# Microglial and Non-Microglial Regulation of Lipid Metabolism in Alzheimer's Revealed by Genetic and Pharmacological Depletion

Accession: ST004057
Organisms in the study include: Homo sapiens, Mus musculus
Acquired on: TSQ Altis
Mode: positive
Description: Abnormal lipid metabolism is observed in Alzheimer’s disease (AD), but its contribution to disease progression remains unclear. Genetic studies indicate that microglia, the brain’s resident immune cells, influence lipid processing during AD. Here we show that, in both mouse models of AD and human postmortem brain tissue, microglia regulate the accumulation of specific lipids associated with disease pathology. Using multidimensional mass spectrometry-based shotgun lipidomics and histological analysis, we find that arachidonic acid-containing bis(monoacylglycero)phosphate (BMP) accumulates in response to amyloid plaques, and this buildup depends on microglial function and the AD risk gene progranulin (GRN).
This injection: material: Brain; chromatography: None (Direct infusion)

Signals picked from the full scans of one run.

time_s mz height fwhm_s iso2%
26 738.6 3.8e5 5 -
26 582.1 3.1e5 24 -
27 716.2 3.2e5 12 -
27 958.5 2.8e5 26 -
27 903.2 2.5e5 9 -
27 594.0 2.5e5 4 -
27 556.8 6.0e5 3 -
27 683.8 4.2e5 10 -
27 616.6 3.2e5 6 -
27 598.7 2.7e5 5 -
27 609.0 2.6e5 14 -
27 712.9 2.6e5 5 -
28 525.9 3.5e5 10 -
28 718.1 2.8e5 5 -
28 926.5 2.6e5 20 -
28 897.5 4.6e5 6 -
28 561.1 3.0e5 8 -
29 639.0 3.6e5 10 -
29 936.0 3.2e5 6 -
29 940.2 3.2e5 4 -
29 537.0 3.2e5 10 -
29 623.8 3.1e5 3 -
29 874.7 3.9e5 6 -
29 646.9 3.0e5 7 -
30 610.8 4.5e5 2 -
30 672.4 3.5e5 10 -
30 568.9 2.7e5 7 -
30 928.1 2.4e5 4 -
30 747.0 4.0e5 4 -
30 944.4 2.6e5 5 -
31 679.7 2.8e5 5 -
31 586.9 4.2e5 3 -
32 577.6 3.8e5 15 -
32 527.9 3.1e5 5 -
32 663.8 3.0e5 6 -
32 618.1 2.7e5 10 -
32 911.7 2.7e5 3 -
32 847.8 3.2e5 4 -
32 871.8 2.4e5 9 -
33 556.5 6.3e5 24 -
33 780.2 4.7e5 8 -
33 597.8 3.8e5 8 -
33 932.6 3.2e5 23 -
33 721.0 2.7e5 6 -
33 750.5 5.3e5 279 -
33 557.8 4.6e5 12 -
33 514.4 4.0e5 7 -
33 939.6 3.7e5 12 -
33 639.8 3.4e5 5 -
33 642.2 2.9e5 4 -
34 556.4 6.8e5 8 -
34 647.4 4.8e5 17 -
34 804.1 3.4e5 4 -
34 710.7 2.9e5 15 -
34 569.0 2.6e5 4 -
34 901.2 2.6e5 3 -
34 575.5 5.8e5 9 -
34 728.7 4.2e5 5 -
34 528.8 3.8e5 6 -
34 616.3 3.7e5 17 -
34 540.2 3.0e5 6 -
34 632.0 2.8e5 5 -
34 665.4 2.8e5 15 -
34 600.7 2.6e5 4 -
35 532.7 3.8e5 5 -
35 560.2 3.5e5 7 -
35 586.3 3.2e5 17 -
35 520.8 3.0e5 9 -
35 611.7 3.0e5 7 -
35 878.8 2.9e5 4 -
35 538.7 2.8e5 5 -
35 620.6 2.5e5 4 -
35 554.9 4.4e5 5 -
35 704.5 3.0e5 277 -
36 572.4 6.3e5 14 -
36 557.4 5.2e5 15 -
36 530.7 4.9e5 6 -
36 529.7 4.3e5 10 -
36 533.5 3.4e5 4 -
36 690.2 3.0e5 10 -
36 910.8 2.8e5 3 -
36 806.0 2.5e5 5 -
36 939.1 2.4e5 6 -
36 550.0 5.0e5 3 -
36 678.9 3.0e5 8 -
36 922.0 2.8e5 7 -
36 928.9 2.8e5 9 -
36 714.8 2.6e5 12 -
37 561.9 5.4e5 11 -
37 661.2 5.3e5 18 -
37 558.5 5.0e5 6 -
37 516.8 4.2e5 8 -
37 516.0 4.2e5 5 -
37 528.3 4.1e5 32 -
37 538.2 4.1e5 12 -
37 585.8 3.1e5 4 -
37 943.4 2.7e5 6 -
37 623.1 2.6e5 33 -
37 604.9 2.6e5 7 -
37 668.8 4.5e5 2 -
